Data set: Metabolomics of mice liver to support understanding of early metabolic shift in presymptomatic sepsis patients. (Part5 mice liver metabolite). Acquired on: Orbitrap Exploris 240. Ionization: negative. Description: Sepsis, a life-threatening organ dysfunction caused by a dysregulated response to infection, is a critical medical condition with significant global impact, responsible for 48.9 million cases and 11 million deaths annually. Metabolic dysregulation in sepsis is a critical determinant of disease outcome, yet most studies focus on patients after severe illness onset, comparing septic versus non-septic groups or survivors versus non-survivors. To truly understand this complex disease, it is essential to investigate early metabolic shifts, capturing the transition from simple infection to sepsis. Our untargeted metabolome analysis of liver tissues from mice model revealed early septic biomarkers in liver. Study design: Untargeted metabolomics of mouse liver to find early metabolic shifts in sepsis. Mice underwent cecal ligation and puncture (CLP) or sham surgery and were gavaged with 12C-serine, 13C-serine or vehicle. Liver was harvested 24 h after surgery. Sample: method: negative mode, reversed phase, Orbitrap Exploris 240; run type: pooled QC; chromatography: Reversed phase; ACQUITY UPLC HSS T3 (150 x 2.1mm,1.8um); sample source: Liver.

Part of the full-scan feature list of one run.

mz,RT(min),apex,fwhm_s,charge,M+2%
265.015,1.32,4.4e4,3,-,-
220.083,1.33,2.9e5,3,1,-
308.971,1.33,2.8e5,3,1,30
145.062,1.33,1.5e5,7,-,-
170.833,1.33,1.4e5,10,-,-
319.000,1.33,1.3e5,4,-,-
266.088,1.33,1.1e5,3,-,-
271.915,1.33,7.3e4,4,-,-
110.985,1.34,2.8e5,3,-,-
344.948,1.34,2.4e5,3,1,53
175.072,1.34,2.2e5,3,-,-
216.099,1.34,2.2e5,3,-,-
233.078,1.34,2.0e5,3,-,-
283.939,1.34,1.8e5,5,-,-
313.881,1.34,1.5e5,3,-,-
423.963,1.34,1.5e5,3,-,-
255.822,1.34,1.4e5,6,-,-
257.819,1.34,1.3e5,6,-,-
284.947,1.34,1.2e5,3,-,-
495.001,1.34,1.0e5,3,-,-
380.924,1.34,9.2e4,3,-,-
382.921,1.34,7.9e4,3,-,-
254.986,1.34,7.5e4,3,-,-
369.898,1.34,7.4e4,2,-,-
168.836,1.34,7.4e4,11,-,-
459.024,1.34,7.2e4,3,-,-
307.892,1.34,6.0e4,3,-,-
290.172,1.34,4.9e4,3,-,-
365.005,1.34,4.4e4,2,-,-
365.086,1.34,4.3e4,3,-,-
230.151,1.34,4.3e4,3,-,-
332.893,1.34,4.3e4,3,-,-
453.974,1.34,4.2e4,3,-,-
384.073,1.34,4.1e4,4,-,-
368.059,1.35,2.4e5,3,1,-
152.002,1.35,2.2e5,3,-,-
110.976,1.35,1.4e5,3,-,-
114.031,1.36,9.5e4,3,-,-
274.152,1.36,6.4e4,3,-,-
97.004,1.36,4.7e4,3,-,-
256.933,1.36,4.1e4,3,-,-
300.040,1.38,2.0e5,3,-,-
189.957,1.38,1.9e5,3,-,-
225.934,1.38,9.6e4,3,-,-
181.925,1.38,9.1e4,3,-,-
191.073,1.38,6.7e4,3,-,-
235.963,1.38,6.6e4,3,-,-
254.935,1.38,5.9e4,3,-,-
219.899,1.38,5.7e4,3,-,-
161.004,1.38,4.9e4,2,-,-
227.931,1.38,4.3e4,3,-,-
207.009,1.38,4.2e4,3,-,-
152.120,1.39,1.9e5,3,-,-
166.029,1.39,1.1e5,3,-,-
273.121,1.39,8.1e4,3,-,-
315.950,1.39,6.4e4,3,-,-
146.082,1.40,2.5e5,3,-,-
126.881,1.40,1.6e5,5,-,-
136.910,1.40,1.2e5,5,-,-
170.871,1.40,1.2e5,5,-,-
339.838,1.40,1.1e5,12,-,-
128.878,1.40,1.0e5,5,-,-
172.868,1.40,9.5e4,5,-,-
246.110,1.40,8.3e4,3,-,-
180.900,1.40,8.0e4,6,-,-
246.955,1.40,4.3e4,3,-,-
261.073,1.41,2.6e5,3,-,-
558.065,1.41,1.4e5,3,1,-
187.861,1.41,9.8e4,9,-,-
185.845,1.41,7.6e4,10,-,-
215.067,1.41,5.9e4,3,-,-
238.858,1.41,4.8e4,5,-,-
219.846,1.42,1.7e5,9,-,-
219.863,1.42,1.0e5,3,-,-
254.976,1.42,5.5e4,2,-,-
237.924,1.42,5.3e4,2,-,-
207.837,1.43,2.8e5,3,-,-
205.840,1.43,2.8e5,3,-,-
233.078,1.43,1.6e5,4,-,-
221.843,1.43,1.2e5,10,-,-
163.847,1.43,1.1e5,3,-,-
161.850,1.43,9.6e4,3,-,-
209.834,1.43,9.5e4,4,-,-
187.874,1.43,7.3e4,4,-,-
129.867,1.43,5.3e4,3,-,-
175.072,1.43,5.2e4,4,-,-
301.905,1.43,5.1e4,3,-,-
165.844,1.43,5.0e4,3,-,-
311.934,1.43,4.2e4,3,-,-
259.816,1.43,4.0e4,17,-,-
476.003,1.44,1.5e5,6,-,-
302.147,1.44,1.1e5,3,-,-
503.948,1.44,1.0e5,3,-,-
501.951,1.44,8.4e4,3,-,-
440.026,1.44,7.5e4,6,-,-
429.997,1.44,7.3e4,6,1,-
478.000,1.44,6.1e4,2,-,-
161.046,1.46,2.7e5,4,-,-
486.032,1.46,1.1e5,5,1,-
400.092,1.46,8.4e4,3,-,-
441.033,1.46,7.3e4,6,-,-
283.078,1.47,2.3e5,3,-,-
259.986,1.47,2.2e5,3,-,-
417.917,1.47,2.2e5,3,-,-
219.099,1.47,1.9e5,3,-,-
220.083,1.47,1.6e5,5,-,-
142.051,1.47,1.3e5,3,-,-
203.068,1.47,1.2e5,3,-,-
249.958,1.47,1.1e5,3,-,-
214.989,1.47,1.1e5,3,-,-
246.110,1.47,9.2e4,2,-,-
388.058,1.47,7.8e4,2,-,-
266.088,1.47,7.4e4,3,-,-
241.926,1.47,6.8e4,3,-,-
502.178,1.47,6.6e4,3,-,-
215.997,1.47,5.0e4,2,-,-
239.930,1.48,1.1e5,5,-,-
258.979,1.48,6.6e4,3,-,-
260.089,1.48,5.7e4,3,-,-
442.030,1.48,5.1e4,3,-,-
501.951,1.49,9.0e4,3,-,-
199.805,1.49,8.1e4,4,-,-
237.934,1.50,2.8e5,3,-,-
275.907,1.50,2.5e5,3,-,-
247.962,1.50,1.6e5,3,-,-
308.971,1.50,1.5e5,5,-,-
319.000,1.50,1.4e5,4,1,-
119.035,1.50,1.1e5,5,-,-
255.822,1.50,1.0e5,4,-,-
503.948,1.50,8.8e4,3,-,-
310.968,1.50,4.6e4,4,-,-
277.904,1.50,4.0e4,4,-,-
354.976,1.51,3.0e5,3,-,-
219.845,1.51,1.7e5,4,-,-
163.847,1.51,1.6e5,4,-,-
380.924,1.51,1.5e5,4,-,-
161.850,1.51,1.4e5,5,-,-
382.921,1.51,1.3e5,3,-,-
238.875,1.51,1.3e5,4,-,-
365.005,1.51,1.3e5,4,1,-
209.834,1.51,1.3e5,5,-,-
187.874,1.51,1.2e5,5,-,-
219.863,1.51,1.0e5,5,-,-
129.867,1.51,9.3e4,5,-,-
148.879,1.51,9.1e4,4,-,-
228.846,1.51,8.7e4,3,-,-
356.973,1.51,7.9e4,4,-,-
303.922,1.51,7.8e4,4,-,-
189.870,1.51,6.9e4,6,-,-
213.873,1.51,6.8e4,5,-,-
230.843,1.51,5.8e4,5,-,-
119.908,1.51,5.7e4,4,-,-
210.879,1.51,5.7e4,3,-,-
305.918,1.51,5.6e4,6,-,-
348.941,1.51,5.3e4,3,-,-
133.907,1.51,4.9e4,4,-,-
342.952,1.51,4.6e4,3,-,-
283.856,1.51,4.3e4,5,-,-
197.902,1.53,3.0e5,4,-,-
199.899,1.53,1.0e5,4,-,-
123.902,1.53,1.0e5,4,-,-
153.913,1.53,8.5e4,4,-,-
248.904,1.53,6.7e4,4,-,-
271.895,1.53,5.9e4,4,-,-
220.909,1.53,5.4e4,4,-,-
123.878,1.53,4.6e4,5,-,-
143.884,1.53,4.4e4,6,-,-
169.907,1.53,4.3e4,6,-,-
91.912,1.53,4.3e4,6,-,-
141.912,1.53,4.3e4,5,-,-
293.885,1.53,4.0e4,6,-,-
158.908,1.53,3.9e4,5,-,-
100.934,1.54,3.0e5,4,-,-
129.936,1.54,2.4e5,6,-,-
101.941,1.54,1.4e5,7,-,-
173.926,1.54,1.0e5,5,-,-
144.923,1.54,9.3e4,5,-,-
85.947,1.54,6.3e4,7,-,-
200.933,1.54,4.0e4,26,-,-
160.062,1.55,2.8e5,3,-,-
232.931,1.55,2.7e5,3,1,-
191.020,1.55,2.2e5,2,-,-
261.073,1.55,2.1e5,2,-,-
130.062,1.55,2.0e5,3,-,-
188.941,1.55,1.8e5,6,1,-
216.099,1.55,1.7e5,3,-,-
243.062,1.55,1.7e5,2,-,-
203.068,1.55,1.6e5,4,-,-
428.092,1.55,1.6e5,2,-,-
260.089,1.55,1.1e5,4,-,-
229.937,1.55,1.1e5,6,-,-
343.995,1.55,1.1e5,19,-,-
479.000,1.55,1.1e5,3,-,-
143.952,1.55,1.1e5,3,-,-
549.168,1.55,9.9e4,2,-,-
145.062,1.55,9.8e4,2,-,-
185.947,1.55,9.8e4,3,-,-
185.057,1.55,9.3e4,4,-,-
157.931,1.55,9.2e4,3,-,-
175.942,1.55,8.8e4,6,-,-
154.947,1.55,8.4e4,42,-,-
159.077,1.55,8.1e4,3,-,-
253.093,1.55,6.3e4,2,-,-
299.919,1.55,6.3e4,8,-,-
299.098,1.55,6.1e4,3,-,-
186.934,1.55,5.8e4,3,-,-
128.035,1.55,4.9e4,3,-,-
141.936,1.55,4.7e4,3,-,-
197.940,1.55,4.6e4,42,-,-
102.949,1.56,2.9e5,10,-,-
99.009,1.56,2.6e5,3,-,-
254.015,1.56,1.9e5,3,-,-
287.002,1.56,1.8e5,3,-,-
129.019,1.56,1.5e5,3,-,-
289.937,1.56,1.1e5,3,-,-
111.009,1.56,1.0e5,3,-,-
142.999,1.56,9.2e4,3,-,-
279.908,1.56,9.2e4,3,-,-
112.988,1.56,7.6e4,3,-,-
335.942,1.56,6.5e4,3,-,-
85.029,1.56,4.3e4,3,-,-
315.885,1.57,2.2e5,3,-,-
317.882,1.57,1.3e5,3,-,-
325.913,1.57,9.0e4,3,-,-
257.879,1.59,1.8e5,4,-,-
259.876,1.59,1.1e5,4,-,-
177.913,1.59,1.0e5,4,-,-
215.937,1.59,7.4e4,4,-,-
159.011,1.59,7.1e4,4,-,-
71.014,1.59,6.7e4,5,-,-
390.870,1.59,6.7e4,3,-,-
232.939,1.59,6.1e4,4,-,-
227.937,1.59,5.8e4,2,-,-
331.948,1.59,5.2e4,2,-,-
320.955,1.59,4.9e4,2,-,-
125.018,1.61,1.7e5,3,-,-
339.838,1.61,9.7e4,6,1,36
222.910,1.61,9.3e4,4,-,-
228.081,1.61,9.3e4,4,-,-
160.842,1.62,2.9e5,7,-,-
207.051,1.62,8.3e4,4,-,-
185.845,1.62,4.9e4,6,-,-
255.822,1.64,1.1e5,14,-,-
257.819,1.64,1.1e5,13,-,-
219.845,1.65,2.3e5,13,-,-
221.842,1.67,1.3e5,13,-,-
163.847,1.68,2.2e5,11,-,-
219.863,1.68,1.8e5,11,-,-
189.870,1.68,1.1e5,12,-,-
228.846,1.68,6.9e4,12,-,-
249.055,1.68,5.3e4,5,-,-
230.843,1.68,4.7e4,13,-,-
157.863,1.68,4.7e4,7,-,-
285.853,1.68,4.2e4,7,-,-
129.936,1.69,2.7e5,5,-,-
161.850,1.69,2.3e5,11,-,-
209.834,1.69,1.7e5,12,-,-
187.874,1.69,1.6e5,12,-,-
129.867,1.69,1.3e5,12,-,-
238.875,1.69,1.3e5,12,-,-
153.913,1.69,1.2e5,12,-,-
173.926,1.69,1.1e5,7,-,-
293.885,1.69,1.0e5,11,-,-
148.879,1.69,9.7e4,18,-,-
213.873,1.69,9.5e4,12,-,-
144.923,1.69,9.1e4,7,-,-
123.878,1.69,8.8e4,12,-,-
143.884,1.69,7.9e4,11,-,-
85.947,1.69,7.7e4,4,-,-
165.844,1.69,7.5e4,11,-,-
119.908,1.69,7.5e4,4,-,-
283.856,1.69,6.8e4,11,-,-
145.881,1.69,4.7e4,11,-,-
101.934,1.69,4.3e4,3,-,-
122.894,1.69,4.3e4,19,-,-
102.934,1.70,6.9e4,19,-,-
141.912,1.70,5.0e4,19,-,-
179.936,1.73,1.3e5,20,-,-
133.907,1.73,9.2e4,18,-,-
265.890,1.73,8.0e4,12,-,-
169.907,1.73,6.6e4,12,-,-
275.919,1.73,6.4e4,12,-,-
236.930,1.74,8.9e4,20,-,-
315.864,1.74,4.4e4,12,-,-
453.787,1.74,4.3e4,10,1,-
201.136,1.75,1.4e5,3,-,-
336.859,1.76,1.3e5,20,1,39
172.868,1.76,7.7e4,28,-,-
656.715,1.76,5.8e4,9,1,-
326.830,1.76,4.7e4,8,-,-
196.073,1.76,4.5e4,3,-,-
334.838,1.76,4.5e4,7,-,-
163.941,1.78,1.6e5,21,-,-
230.115,1.78,1.5e5,4,-,-
307.856,1.78,1.2e5,12,-,-
344.866,1.78,7.2e4,15,-,-
494.790,1.78,6.4e4,28,-,-
199.899,1.79,1.6e5,12,-,-
123.902,1.79,1.6e5,18,-,-
223.902,1.79,1.3e5,15,-,-
242.887,1.79,6.9e4,12,-,-
252.916,1.79,6.6e4,12,-,-
91.912,1.79,6.6e4,19,-,-
210.879,1.79,6.3e4,11,-,-
352.853,1.79,6.0e4,11,-,-
220.909,1.79,5.7e4,12,-,-
240.872,1.79,5.5e4,12,-,-
125.899,1.79,4.7e4,19,-,-
498.785,1.79,4.6e4,9,-,-
463.794,1.79,4.6e4,12,1,-
254.982,1.80,6.2e4,4,-,-
348.859,1.81,2.0e5,37,-,-
162.893,1.81,4.8e4,20,-,-
446.061,1.82,2.8e5,2,-,-
328.982,1.82,2.7e5,3,-,-
270.010,1.82,2.5e5,3,-,-
361.136,1.82,2.5e5,3,1,-
251.974,1.82,1.7e5,3,-,-
240.937,1.82,1.4e5,3,-,-
101.941,1.82,1.3e5,19,-,-
143.935,1.82,1.2e5,16,-,-
242.934,1.82,1.1e5,3,-,-
653.940,1.82,1.0e5,2,-,-
374.987,1.82,9.9e4,3,-,-
318.953,1.82,9.4e4,3,-,-
188.941,1.82,9.0e4,4,1,-
252.962,1.82,8.9e4,3,-,-
373.927,1.82,8.2e4,3,-,-
258.999,1.82,7.5e4,3,-,-
213.918,1.82,7.0e4,4,-,-
103.920,1.82,6.7e4,16,-,-
158.908,1.82,6.0e4,17,-,-
208.972,1.82,6.0e4,2,-,-
276.913,1.82,5.6e4,3,-,-
232.041,1.82,5.5e4,3,-,-
229.937,1.82,5.4e4,6,-,-
299.919,1.82,5.1e4,12,-,-
203.889,1.82,4.9e4,5,-,-
303.005,1.82,4.8e4,2,-,-
89.941,1.82,4.7e4,3,-,-
284.992,1.82,4.2e4,3,-,-
146.931,1.82,4.1e4,13,-,-
262.003,1.83,3.0e5,3,-,-
126.881,1.83,1.5e5,10,-,-
582.866,1.83,1.3e5,3,1,-
128.878,1.83,1.1e5,10,-,-
307.000,1.83,9.7e4,3,-,-
273.972,1.83,7.9e4,3,-,-
349.868,1.83,7.9e4,5,-,-
241.944,1.83,6.6e4,3,-,-
378.929,1.83,6.1e4,3,-,-
87.925,1.83,5.1e4,6,-,-
205.968,1.83,4.8e4,3,-,-
407.932,1.83,4.7e4,3,-,-
157.931,1.83,4.1e4,5,-,-
138.907,1.83,4.1e4,14,-,-
276.139,1.85,1.7e5,3,-,-
136.910,1.85,1.1e5,20,-,-
274.859,1.85,7.0e4,37,1,-
182.897,1.85,4.3e4,20,-,-
134.988,1.86,8.8e4,29,-,-
711.221,1.87,9.2e4,3,1,-
665.215,1.87,8.3e4,3,1,-
257.914,1.87,6.1e4,29,-,-
275.880,1.88,4.2e4,8,-,-
161.850,1.89,1.9e5,6,-,-
163.847,1.89,1.9e5,6,-,-
100.934,1.89,1.6e5,8,-,-
219.863,1.89,1.5e5,6,-,-
293.885,1.89,9.9e4,6,-,-
381.091,1.89,8.7e4,3,-,-
213.873,1.89,7.9e4,6,-,-
303.913,1.89,7.2e4,6,-,-
265.890,1.89,7.0e4,6,-,-
275.919,1.89,6.8e4,6,-,-
252.916,1.89,5.8e4,6,-,-
656.715,1.89,5.0e4,6,-,-
511.793,1.90,1.1e5,19,1,-
465.787,1.90,9.7e4,19,-,-
248.904,1.90,8.1e4,6,-,-
348.026,1.90,7.9e4,3,-,-
221.947,1.90,5.5e4,16,-,-
229.874,1.91,2.1e5,14,-,-
272.173,1.91,1.9e5,3,-,-
170.871,1.91,1.3e5,16,-,-
180.900,1.91,1.3e5,28,-,-
239.903,1.91,1.2e5,28,-,-
231.871,1.91,6.8e4,14,-,-
102.949,1.93,2.7e5,8,-,-
272.958,1.93,1.2e5,3,-,-
258.979,1.93,9.5e4,3,-,-
304.984,1.93,9.3e4,3,-,-
183.848,1.93,8.6e4,12,-,-
187.861,1.93,8.3e4,12,-,-
305.992,1.93,7.7e4,3,-,-
128.035,1.93,7.2e4,3,-,-
339.838,1.93,6.5e4,12,-,-
189.858,1.93,5.1e4,7,-,-
238.858,1.93,5.0e4,8,-,-
185.845,1.93,4.9e4,16,-,-
